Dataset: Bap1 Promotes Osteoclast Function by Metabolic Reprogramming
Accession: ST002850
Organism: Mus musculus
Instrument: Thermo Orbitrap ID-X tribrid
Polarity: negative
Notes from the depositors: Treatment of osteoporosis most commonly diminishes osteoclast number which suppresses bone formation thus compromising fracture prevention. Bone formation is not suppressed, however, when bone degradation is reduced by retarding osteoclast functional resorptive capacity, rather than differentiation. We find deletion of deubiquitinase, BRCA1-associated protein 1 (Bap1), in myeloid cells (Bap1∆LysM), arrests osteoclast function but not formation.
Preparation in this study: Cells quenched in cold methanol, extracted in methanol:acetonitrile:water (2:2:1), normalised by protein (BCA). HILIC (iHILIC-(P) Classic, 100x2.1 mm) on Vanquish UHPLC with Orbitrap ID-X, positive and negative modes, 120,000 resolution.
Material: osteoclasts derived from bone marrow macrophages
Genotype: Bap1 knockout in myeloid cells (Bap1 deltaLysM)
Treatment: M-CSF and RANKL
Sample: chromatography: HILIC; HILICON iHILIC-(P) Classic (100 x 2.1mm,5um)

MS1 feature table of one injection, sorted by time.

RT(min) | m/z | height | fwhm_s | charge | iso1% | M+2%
11.14 | 272.883 | 2.5e3 | 27 | - | - | -
11.14 | 107.050 | 2.4e3 | 56 | - | - | -
11.14 | 120.045 | 2.3e3 | 27 | - | - | -
11.14 | 133.052 | 2.3e3 | 31 | - | - | -
11.14 | 258.882 | 2.1e3 | 10 | - | - | -
11.14 | 274.916 | 2.1e3 | 50 | - | - | -
11.14 | 132.868 | 1.4e3 | 46 | - | - | -
11.14 | 108.020 | 1.3e3 | 149 | - | - | -
11.17 | 116.928 | 2.1e4 | 17 | - | - | -
11.17 | 96.970 | 1.6e4 | 13 | - | - | -
11.17 | 96.960 | 1.2e4 | 17 | - | - | -
11.17 | 97.041 | 9.4e3 | 21 | - | - | -
11.17 | 88.004 | 9.2e3 | 48 | - | - | -
11.17 | 276.932 | 1.3e3 | 58 | - | - | -
11.20 | 158.046 | 1.4e3 | 99 | - | - | -
11.20 | 186.113 | 1.3e3 | 178 | - | - | -
11.23 | 152.002 | 3.7e3 | 25 | - | - | -
11.26 | 143.071 | 2.7e3 | 232 | - | - | -
11.30 | 96.960 | 1.1e4 | 17 | - | - | -
11.30 | 130.051 | 6.7e3 | 23 | - | - | -
11.30 | 174.962 | 2.8e3 | 40 | - | - | -
11.30 | 174.041 | 1.8e3 | 67 | - | - | -
11.30 | 174.963 | 1.7e3 | 8 | - | - | -
11.30 | 97.030 | 1.6e3 | 100 | - | - | -
11.30 | 224.983 | 1.4e3 | 35 | - | - | -
11.30 | 67.030 | 1.4e3 | 52 | - | - | -
11.30 | 99.028 | 1.4e3 | 163 | - | - | -
11.30 | 494.844 | 1.4e3 | 37 | - | - | -
11.30 | 192.023 | 1.3e3 | 31 | - | - | -
11.33 | 101.024 | 1.9e4 | 49 | - | - | -
11.33 | 91.040 | 1.7e4 | 35 | - | - | -
11.33 | 115.051 | 1.3e4 | 65 | - | - | -
11.33 | 114.936 | 5.1e3 | 86 | - | - | -
11.33 | 93.019 | 4.2e3 | 17 | - | - | -
11.33 | 570.849 | 2.9e3 | 23 | - | - | -
11.33 | 592.831 | 2.1e3 | 33 | - | - | -
11.33 | 199.098 | 2.1e3 | 117 | - | - | -
11.33 | 170.082 | 1.6e3 | 174 | - | - | -
11.33 | 170.046 | 1.4e3 | 134 | - | - | -
11.33 | 163.051 | 1.3e3 | 102 | - | - | -
11.33 | 111.045 | 1.3e3 | 75 | - | - | -
11.36 | 130.087 | 1.9e4 | 15 | - | - | -
11.36 | 135.045 | 1.1e4 | 21 | - | - | -
11.36 | 97.041 | 8.9e3 | 14 | - | - | -
11.36 | 87.004 | 2.7e3 | 40 | - | - | -
11.36 | 103.015 | 2.6e3 | 61 | - | - | -
11.36 | 94.001 | 1.3e3 | 119 | - | - | -
11.39 | 171.103 | 5.2e3 | 181 | - | - | -
11.39 | 173.497 | 4.5e3 | 54 | - | - | -
11.39 | 122.036 | 1.8e3 | 63 | - | - | -
11.42 | 87.009 | 1.7e4 | 14 | - | - | -
11.42 | 91.030 | 1.2e4 | 10 | 1 | 8 | -
11.42 | 82.041 | 8.9e3 | 14 | - | - | -
11.46 | 116.929 | 1.5e4 | 25 | - | - | -
11.46 | 151.061 | 2.4e3 | 31 | - | - | -
11.46 | 478.792 | 2.0e3 | 8 | - | - | -
11.46 | 158.036 | 1.5e3 | 155 | - | - | -
11.49 | 93.009 | 3.7e4 | 151 | - | - | -
11.49 | 144.975 | 2.6e4 | 54 | - | - | -
11.49 | 147.946 | 2.0e3 | 102 | - | - | -
11.49 | 274.887 | 1.7e3 | 37 | - | - | -
11.49 | 83.014 | 1.4e3 | 37 | - | - | -
11.49 | 135.020 | 1.2e3 | 46 | - | - | -
11.52 | 83.025 | 3.5e4 | 15 | - | - | -
11.52 | 123.902 | 1.9e4 | 10 | - | - | -
11.52 | 116.072 | 1.0e4 | 88 | - | - | -
11.52 | 95.980 | 9.2e3 | 96 | - | - | -
11.52 | 216.925 | 8.6e3 | 122 | - | - | -
11.52 | 80.965 | 7.5e3 | 17 | - | - | -
11.52 | 416.867 | 6.0e3 | 39 | - | - | -
11.52 | 94.993 | 6.0e3 | 48 | - | - | -
11.52 | 111.056 | 2.9e3 | 129 | - | - | -
11.52 | 636.794 | 1.7e3 | 8 | - | - | -
11.52 | 159.031 | 1.6e3 | 12 | - | - | -
11.52 | 614.815 | 1.5e3 | 14 | - | - | -
11.52 | 173.118 | 1.5e3 | 96 | - | - | -
11.52 | 278.887 | 1.4e3 | 12 | - | - | -
11.52 | 117.036 | 1.3e3 | 15 | - | - | -
11.52 | 202.079 | 1.3e3 | 12 | - | - | -
11.52 | 238.109 | 1.3e3 | 185 | - | - | -
11.55 | 121.041 | 1.9e4 | 10 | - | - | -
11.55 | 185.082 | 3.5e3 | 290 | - | - | -
11.55 | 93.019 | 3.4e3 | 19 | - | - | -
11.55 | 177.067 | 1.3e3 | 12 | - | - | -
11.55 | 140.986 | 1.2e3 | 37 | - | - | -
11.59 | 87.009 | 1.8e4 | 51 | - | - | -
11.59 | 124.007 | 8.0e3 | 12 | - | - | -
11.59 | 92.022 | 6.1e3 | 103 | - | - | -
11.59 | 87.020 | 2.4e3 | 94 | - | - | -
11.59 | 172.063 | 1.7e3 | 38 | - | - | -
11.62 | 130.087 | 2.0e4 | 49 | - | - | -
11.62 | 123.902 | 1.9e4 | 8 | - | - | -
11.62 | 460.831 | 1.6e3 | 14 | - | - | -
11.65 | 122.967 | 3.7e4 | 8 | - | - | -
11.65 | 164.978 | 2.7e4 | 8 | - | - | -
11.65 | 162.960 | 2.2e4 | 6 | - | - | -
11.65 | 96.977 | 6.0e3 | 19 | - | - | -
11.65 | 99.045 | 2.0e3 | 8 | - | - | -
11.65 | 256.918 | 1.5e3 | 15 | - | - | -
11.68 | 98.025 | 2.7e4 | 7 | - | - | -
11.68 | 91.040 | 1.4e4 | 6 | - | - | -
11.68 | 256.960 | 3.0e3 | 46 | - | - | -
11.68 | 133.052 | 1.7e3 | 27 | - | - | -
11.74 | 165.981 | 1.2e4 | 7 | - | - | -
11.74 | 218.921 | 8.8e3 | 16 | - | - | -
11.77 | 362.890 | 1.5e4 | 14 | - | - | -
11.77 | 324.885 | 1.0e4 | 9 | - | - | -
11.77 | 579.813 | 9.9e3 | 10 | - | - | -
11.77 | 100.983 | 9.6e3 | 10 | - | - | -
11.77 | 429.891 | 9.5e3 | 9 | - | - | -
11.77 | 373.869 | 6.2e3 | 7 | - | - | -
11.77 | 309.951 | 6.1e3 | 14 | - | - | -
11.77 | 620.816 | 5.8e3 | 9 | - | - | -
11.77 | 340.882 | 4.9e3 | 16 | - | - | -
11.77 | 430.848 | 4.1e3 | 17 | - | - | -
11.77 | 320.886 | 3.8e3 | 10 | - | - | -
11.80 | 277.925 | 3.3e4 | 14 | - | - | -
11.80 | 546.821 | 3.2e4 | 12 | - | - | -
11.80 | 293.920 | 3.0e4 | 10 | - | - | -
11.80 | 352.946 | 2.8e4 | 12 | - | - | -
11.80 | 258.913 | 2.6e4 | 19 | - | - | -
11.80 | 237.932 | 2.4e4 | 14 | - | - | -
11.80 | 408.883 | 2.2e4 | 10 | - | - | -
11.80 | 314.900 | 2.2e4 | 9 | - | - | -
11.80 | 213.971 | 2.1e4 | 16 | - | - | -
11.80 | 588.838 | 2.0e4 | 12 | - | - | -
11.80 | 522.861 | 1.9e4 | 10 | - | - | -
11.80 | 204.968 | 1.9e4 | 17 | - | - | -
11.80 | 718.765 | 1.9e4 | 10 | - | - | -
11.80 | 392.938 | 1.8e4 | 12 | - | - | -
11.80 | 348.387 | 1.5e4 | 9 | 2 | 40 | -
11.80 | 458.912 | 1.5e4 | 10 | - | - | -
11.80 | 652.793 | 1.5e4 | 10 | - | - | -
11.80 | 359.891 | 1.4e4 | 14 | - | - | -
11.80 | 402.884 | 1.3e4 | 10 | - | - | -
11.80 | 343.896 | 1.3e4 | 10 | - | - | -
11.80 | 458.908 | 1.3e4 | 16 | - | - | -
11.80 | 168.973 | 1.3e4 | 14 | - | - | -
11.80 | 228.927 | 1.3e4 | 12 | - | - | -
11.80 | 272.958 | 1.2e4 | 14 | - | - | -
11.80 | 401.370 | 1.2e4 | 9 | - | - | -
11.80 | 203.987 | 1.2e4 | 14 | - | - | -
11.80 | 166.961 | 1.1e4 | 19 | - | - | -
11.80 | 319.935 | 1.1e4 | 14 | - | - | -
11.80 | 652.783 | 1.1e4 | 9 | - | - | -
11.80 | 166.953 | 1.1e4 | 16 | - | - | -
11.80 | 364.878 | 1.1e4 | 10 | - | - | -
11.80 | 484.853 | 9.9e3 | 10 | - | - | -
11.80 | 188.935 | 9.7e3 | 12 | - | - | -
11.80 | 228.925 | 9.5e3 | 17 | - | - | -
11.80 | 228.939 | 9.1e3 | 14 | - | - | -
11.80 | 188.934 | 8.3e3 | 7 | - | - | -
11.80 | 338.930 | 8.2e3 | 14 | - | - | -
11.80 | 673.798 | 8.1e3 | 10 | - | - | -
11.80 | 468.858 | 7.5e3 | 14 | - | - | -
11.80 | 654.791 | 7.3e3 | 7 | - | - | -
11.80 | 368.383 | 7.1e3 | 9 | - | - | -
11.80 | 162.964 | 7.0e3 | 14 | - | - | -
11.80 | 453.848 | 6.7e3 | 7 | - | - | -
11.80 | 298.906 | 6.6e3 | 10 | - | - | -
11.80 | 229.966 | 6.5e3 | 12 | - | - | -
11.80 | 236.931 | 6.4e3 | 34 | - | - | -
11.80 | 373.866 | 6.3e3 | 9 | - | - | -
11.80 | 446.848 | 6.0e3 | 7 | - | - | -
11.80 | 468.853 | 6.0e3 | 9 | - | - | -
11.80 | 335.906 | 5.7e3 | 12 | - | - | -
11.80 | 409.386 | 5.4e3 | 10 | - | - | -
11.80 | 441.897 | 5.3e3 | 9 | - | - | -
11.80 | 465.858 | 5.3e3 | 12 | - | - | -
11.80 | 122.970 | 5.2e3 | 19 | - | - | -
11.80 | 204.976 | 4.8e3 | 12 | - | - | -
11.80 | 164.982 | 4.7e3 | 16 | - | - | -
11.80 | 442.865 | 4.6e3 | 10 | - | - | -
11.80 | 68.089 | 4.2e3 | 7 | - | - | -
11.80 | 600.820 | 2.8e3 | 11 | - | - | -
11.80 | 414.867 | 2.6e3 | 13 | - | - | -
11.80 | 340.916 | 2.6e3 | 20 | - | - | -
11.83 | 187.955 | 3.9e4 | 16 | - | - | -
11.83 | 408.885 | 3.4e4 | 7 | - | - | -
11.83 | 163.994 | 3.3e4 | 16 | - | - | -
11.83 | 355.901 | 2.6e4 | 10 | 1 | 37 | -
11.83 | 253.927 | 2.5e4 | 12 | - | - | -
11.83 | 388.886 | 2.5e4 | 9 | - | - | -
11.83 | 522.867 | 2.4e4 | 10 | - | - | -
11.83 | 269.959 | 2.4e4 | 12 | - | - | -
11.83 | 392.939 | 2.3e4 | 12 | - | - | -
11.83 | 125.981 | 2.0e4 | 14 | - | - | -
11.83 | 824.731 | 1.7e4 | 10 | - | - | -
11.83 | 718.753 | 1.5e4 | 9 | - | - | -
11.83 | 359.892 | 1.4e4 | 10 | - | - | -
11.83 | 665.782 | 1.4e4 | 7 | - | - | -
11.83 | 824.716 | 1.3e4 | 10 | - | - | -
11.83 | 559.817 | 1.3e4 | 9 | - | - | -
11.83 | 206.950 | 1.3e4 | 12 | - | - | -
11.83 | 588.829 | 1.3e4 | 10 | - | - | -
11.83 | 211.953 | 1.2e4 | 12 | - | - | -
11.83 | 230.948 | 1.2e4 | 14 | - | - | -
11.83 | 98.022 | 1.1e4 | 19 | - | - | -
11.83 | 453.852 | 1.0e4 | 7 | - | - | -
11.83 | 484.848 | 9.4e3 | 10 | - | - | -
